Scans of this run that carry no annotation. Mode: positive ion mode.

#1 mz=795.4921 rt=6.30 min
```
> 89.045	43
> 133.088	40
> 205.096	48
> 227.197	100
> 228.210	100
> 243.098	41
> 319.228	60
> 321.242	72
> 337.103	42
> 417.237	42
> 436.244	49
> 443.320	46
> 471.233	54
> 502.244	59
> 525.307	44
> 539.158	42
> 616.453	41
> 648.357	71
> 675.465	60
> 699.432	41
> 702.565	68
> 737.346	41
> 750.422	61
> 759.595	46
> 774.046	49
> 791.572	86
> 792.565	44
> 793.557	68
```

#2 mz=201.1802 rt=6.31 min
```
> 83.055	25
> 89.060	26
> 97.062	17
> 103.073	100
> 104.077	53
> 109.100	50
> 117.090	75
> 118.094	22
> 119.100	17
> 121.068	28
> 121.100	46
> 125.091	25
> 127.102	24
> 131.107	10
> 139.150	35
> 145.121	53
> 159.137	20
> 159.992	39
> 181.158	41
> 186.145	21
```

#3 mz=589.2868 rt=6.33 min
```
> 89.058	12
> 132.090	8
> 177.117	10
> 185.122	10
> 195.057	8
> 196.098	9
> 206.027	9
> 233.070	8
> 265.175	9
> 327.202	20
> 371.031	9
> 380.193	9
> 383.190	9
> 399.179	8
> 444.337	9
> 469.342	19
> 471.352	8
> 500.349	8
> 505.285	9
> 507.288	11
> 509.267	10
> 509.404	100
> 510.407	37
> 511.411	10
> 531.360	8
> 581.879	20
> 587.246	11
> 587.406	9
```

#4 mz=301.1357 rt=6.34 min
```
> 109.104	32
> 133.101	19
> 159.117	37
> 193.123	67
> 201.165	45
> 209.199	48
> 220.869	29
> 254.204	23
> 257.226	100
> 258.107	30
> 282.310	22
> 285.228	21
```

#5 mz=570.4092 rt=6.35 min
```
> 133.085	5
> 227.200	100
> 228.204	13
> 487.363	9
> 488.362	6
> 553.395	25
> 554.392	5
```

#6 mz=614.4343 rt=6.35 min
```
> 227.201	100
> 228.204	12
> 229.203	6
> 397.273	4
> 487.358	3
> 531.385	56
> 532.391	31
> 533.391	5
> 597.419	12
> 598.424	4
> 612.399	7
```

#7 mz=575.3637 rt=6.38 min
```
> 133.085	31
> 147.065	10
> 169.195	8
> 176.032	10
> 177.112	38
> 189.136	9
> 239.145	11
> 248.213	7
> 257.080	7
> 257.259	9
> 283.175	10
> 292.232	6
> 327.199	14
> 335.273	7
> 375.214	11
> 412.158	9
> 419.266	8
> 448.257	7
> 451.174	7
> 469.128	8
> 495.385	100
> 496.393	49
> 572.409	39
> 572.453	8
> 572.811	8
> 573.336	16
> 573.406	46
> 573.847	47
```

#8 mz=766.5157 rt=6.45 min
```
> 89.061	25
> 131.069	13
> 133.086	53
> 134.089	13
> 147.078	24
> 149.098	12
> 167.108	13
> 177.111	44
> 193.123	17
> 207.142	21
> 209.122	18
> 235.122	13
> 247.208	82
> 248.206	16
> 265.167	21
> 273.218	21
> 274.228	11
> 289.250	17
> 291.235	100
> 292.237	36
> 335.259	13
> 645.444	26
> 685.505	29
> 705.482	20
> 707.357	22
> 749.499	49
> 750.505	24
> 763.479	11
```

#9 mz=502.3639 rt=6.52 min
```
> 89.060	4
> 121.064	7
> 133.085	11
> 165.091	11
> 177.110	8
> 209.113	5
> 221.139	3
> 247.204	12
> 253.141	3
> 291.229	20
> 359.205	27
> 360.205	8
> 485.345	100
> 486.348	36
> 487.349	5
```

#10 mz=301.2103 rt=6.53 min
```
> 99.079	5
> 109.102	18
> 117.069	11
> 131.084	14
> 133.100	54
> 135.116	5
> 143.086	11
> 147.115	7
> 157.098	4
> 159.116	77
> 160.120	13
> 173.131	100
> 174.133	13
> 179.105	4
> 185.133	20
> 187.145	16
> 193.122	11
> 199.149	7
> 213.163	7
> 223.144	10
> 239.181	5
> 253.191	7
> 255.210	82
> 256.215	6
> 257.226	13
> 259.169	7
> 283.206	15
> 299.196	7
```

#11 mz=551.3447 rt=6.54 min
```
> 103.080	12
> 107.067	10
> 147.081	9
> 185.188	11
> 199.087	15
> 205.144	17
> 215.087	12
> 228.118	100
> 230.124	10
> 259.221	10
> 287.144	17
> 287.259	17
> 298.347	35
> 299.346	33
> 319.223	10
> 331.173	13
> 417.744	10
> 465.260	16
> 467.266	10
> 509.315	15
> 539.969	11
> 548.398	12
> 548.609	11
> 549.340	14
> 549.605	14
```

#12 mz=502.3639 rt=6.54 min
```
> 89.060	6
> 111.003	4
> 116.081	5
> 121.064	11
> 133.087	22
> 165.091	11
> 167.105	4
> 175.101	5
> 177.109	6
> 207.136	4
> 209.115	14
> 227.128	8
> 228.123	6
> 247.202	8
> 253.153	5
> 255.212	4
> 258.187	5
> 271.147	5
> 291.230	6
> 292.238	5
> 359.204	24
> 360.221	5
> 441.353	6
> 483.307	4
> 485.345	100
> 486.352	32
> 487.356	4
> 500.303	4
```

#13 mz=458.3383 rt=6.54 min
```
> 85.102	6
> 100.086	7
> 113.130	6
> 127.138	7
> 133.086	15
> 148.082	11
> 164.111	9
> 165.090	24
> 177.126	6
> 189.166	6
> 196.139	6
> 209.118	6
> 210.129	6
> 228.117	7
> 235.170	6
> 243.162	7
> 247.159	6
> 247.206	11
> 248.207	8
> 291.231	7
> 315.175	39
> 315.219	6
> 405.337	6
> 424.377	6
> 441.322	100
> 441.378	7
> 442.330	18
> 443.326	8
```

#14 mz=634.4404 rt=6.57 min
```
> 95.017	23
> 121.067	21
> 131.071	25
> 133.085	100
> 141.134	27
> 147.080	25
> 165.092	42
> 177.113	25
> 179.105	28
> 236.172	32
> 237.157	23
> 247.203	94
> 248.214	32
> 253.144	22
> 277.106	29
> 287.221	31
> 291.231	82
> 312.126	21
> 375.213	29
> 383.272	22
> 446.288	22
> 477.272	26
> 491.266	24
> 586.294	21
> 617.425	83
> 618.433	78
> 631.444	26
> 632.428	30
```

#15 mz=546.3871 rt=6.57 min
```
> 87.039	5
> 133.087	15
> 149.095	9
> 165.093	4
> 177.135	5
> 178.121	4
> 199.106	7
> 221.136	8
> 229.223	6
> 233.066	5
> 243.181	5
> 247.078	4
> 247.211	14
> 287.142	6
> 291.251	4
> 292.239	9
> 315.184	5
> 335.260	11
> 403.231	31
> 404.235	11
> 432.261	5
> 487.363	6
> 508.237	5
> 529.374	100
> 530.378	31
> 531.364	5
> 544.362	8
> 544.801	4
```

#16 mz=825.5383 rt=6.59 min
```
> 151.084	70
> 169.189	48
> 221.146	52
> 240.223	57
> 261.221	77
> 274.140	48
> 305.179	72
> 343.221	50
> 384.201	40
> 435.220	50
> 437.341	48
> 463.297	52
> 474.369	52
> 526.242	52
> 530.042	52
> 573.068	56
> 636.972	61
> 739.529	55
> 765.550	77
> 769.552	41
> 771.474	46
> 781.525	56
> 812.518	45
> 821.600	57
> 822.594	47
> 823.451	97
> 823.510	100
> 823.598	60
```

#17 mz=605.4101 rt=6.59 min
```
> 89.057	79
> 165.085	100
> 211.118	77
> 217.191	63
> 234.035	60
> 247.205	64
> 273.061	70
> 291.224	52
> 343.217	58
> 345.858	81
> 386.266	70
> 422.187	53
> 450.736	66
> 486.363	52
> 523.458	69
> 524.065	55
> 524.452	87
> 534.287	56
> 534.325	53
> 551.293	56
> 553.256	56
> 565.207	59
> 577.334	51
> 595.316	74
> 602.347	72
> 602.382	56
> 603.310	92
> 603.401	71
```

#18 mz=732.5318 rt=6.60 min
```
> 85.098	28
> 89.056	25
> 103.043	28
> 133.086	82
> 170.200	20
> 175.104	19
> 177.118	19
> 191.130	23
> 214.225	20
> 277.105	27
> 302.279	24
> 311.232	18
> 417.291	23
> 438.001	21
> 516.026	21
> 527.020	20
> 633.444	24
> 636.260	18
> 677.489	18
> 715.451	18
> 715.523	100
> 716.528	53
> 717.527	22
> 729.392	35
> 729.434	27
> 729.479	27
> 729.549	21
> 730.451	48
```

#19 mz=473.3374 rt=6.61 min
```
> 89.057	2
> 99.047	2
> 135.114	2
> 161.133	2
> 189.164	2
> 209.008	2
> 215.197	2
> 221.188	2
> 261.174	2
> 264.223	2
> 287.260	2
> 311.271	2
> 352.268	2
> 353.282	2
> 359.294	2
> 361.293	2
> 363.253	2
> 391.338	10
> 392.345	2
> 412.286	2
> 417.258	2
> 423.382	3
> 431.276	2
> 455.353	3
> 456.346	4
> 470.405	3
> 470.783	2
> 473.343	100
```

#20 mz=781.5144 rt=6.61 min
```
> 89.065	31
> 131.069	26
> 133.085	24
> 177.112	49
> 179.114	27
> 189.159	23
> 192.132	23
> 252.154	28
> 261.229	79
> 305.251	31
> 321.240	76
> 382.342	24
> 432.269	26
> 477.207	35
> 481.368	42
> 482.375	36
> 498.352	24
> 633.380	23
> 662.358	26
> 721.507	29
> 745.969	27
> 764.414	25
> 777.554	36
> 778.504	59
> 778.581	27
> 779.443	54
> 779.511	100
> 779.568	24
```

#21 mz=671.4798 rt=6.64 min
```
> 85.104	11
> 91.075	13
> 132.084	11
> 133.090	27
> 147.103	12
> 173.134	11
> 177.111	31
> 177.153	10
> 189.130	13
> 213.223	9
> 229.207	11
> 258.251	12
> 261.217	9
> 265.124	9
> 282.277	14
> 301.274	21
> 319.246	17
> 397.242	10
> 409.328	10
> 451.375	9
> 476.851	12
> 503.305	11
> 505.293	11
> 547.360	11
> 589.422	12
> 623.408	9
> 669.400	9
> 671.489	100
```

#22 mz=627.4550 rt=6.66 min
```
> 87.043	91
> 89.060	40
> 89.076	40
> 133.087	100
> 134.086	45
> 152.017	60
> 177.100	38
> 177.118	39
> 199.088	53
> 199.133	70
> 205.016	39
> 215.195	51
> 234.170	50
> 257.236	44
> 273.072	42
> 277.203	43
> 326.731	44
> 335.282	45
> 346.240	55
> 472.255	46
> 505.658	51
> 545.407	59
> 593.334	77
> 613.360	40
> 625.381	66
> 625.424	43
> 625.663	39
> 627.462	95
```

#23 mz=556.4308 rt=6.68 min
```
> 89.065	5
> 133.087	12
> 177.112	15
> 209.125	3
> 265.162	3
> 283.182	3
> 301.271	6
> 309.189	3
> 371.234	13
> 495.392	13
> 515.331	4
> 539.418	100
> 540.417	23
> 541.404	3
> 553.424	3
```

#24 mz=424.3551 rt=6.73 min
```
> 89.059	6
> 133.084	7
> 133.156	4
> 134.088	3
> 147.101	7
> 149.044	3
> 151.095	5
> 166.089	3
> 169.201	3
> 203.102	3
> 213.219	7
> 239.148	5
> 257.242	5
> 284.174	3
> 297.238	11
> 328.163	4
> 355.238	3
> 363.974	5
> 364.312	4
> 383.177	6
> 387.134	4
> 407.336	100
> 408.340	24
> 409.347	3
> 422.347	4
> 422.383	4
> 424.361	22
```

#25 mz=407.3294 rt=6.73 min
```
> 89.060	80
> 97.133	24
> 117.086	16
> 133.082	50
> 169.100	11
> 169.201	22
> 191.021	22
> 195.105	19
> 195.128	21
> 209.027	15
> 213.220	14
> 215.205	20
> 226.946	21
> 239.150	100
> 240.151	26
> 246.071	23
> 257.255	48
> 263.933	14
> 269.231	26
> 354.671	23
> 361.232	17
> 361.862	22
> 363.312	66
> 364.173	23
> 364.309	34
> 365.157	24
> 367.154	26
> 373.204	16
```

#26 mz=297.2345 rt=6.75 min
```
> 96.088	53
> 109.098	26
> 160.976	71
> 177.172	100
> 181.159	87
> 185.981	45
> 207.000	45
> 234.221	58
> 237.217	49
> 244.841	65
> 245.225	39
> 253.249	56
> 260.059	25
> 263.233	54
> 274.935	32
> 281.007	66
```

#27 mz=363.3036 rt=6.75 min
```
> 89.059	16
> 133.085	22
> 134.089	13
> 139.116	16
> 151.094	11
> 172.035	9
> 186.194	6
> 195.127	25
> 212.917	16
> 229.119	8
> 234.963	11
> 255.210	6
> 281.242	9
> 301.231	18
> 316.262	9
> 323.205	7
> 344.309	9
> 361.363	8
> 363.309	100
```

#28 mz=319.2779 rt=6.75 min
```
> 85.097	50
> 89.063	84
> 145.096	51
> 151.095	51
> 152.096	49
> 153.100	60
> 185.081	65
> 199.142	54
> 201.163	53
> 255.211	100
> 260.868	44
> 261.183	59
> 273.213	62
> 275.233	50
> 297.952	25
> 301.229	64
```

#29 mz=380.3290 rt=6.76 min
```
> 90.061	48
> 99.117	22
> 149.131	55
> 196.866	41
> 200.989	22
> 203.140	30
> 318.007	29
> 319.284	25
> 336.167	29
> 339.180	5
> 343.224	22
> 353.248	55
> 363.318	88
> 364.310	100
> 376.948	34
```

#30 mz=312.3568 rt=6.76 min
```
> 115.960	11
> 156.182	13
> 230.898	16
> 243.220	16
> 265.225	11
> 271.156	23
> 286.163	18
> 295.214	17
> 308.221	5
> 310.345	100
```

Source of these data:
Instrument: maXis
Preparation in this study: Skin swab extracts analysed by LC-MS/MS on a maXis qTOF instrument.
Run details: run type: pooled QC
Project: skin swabs
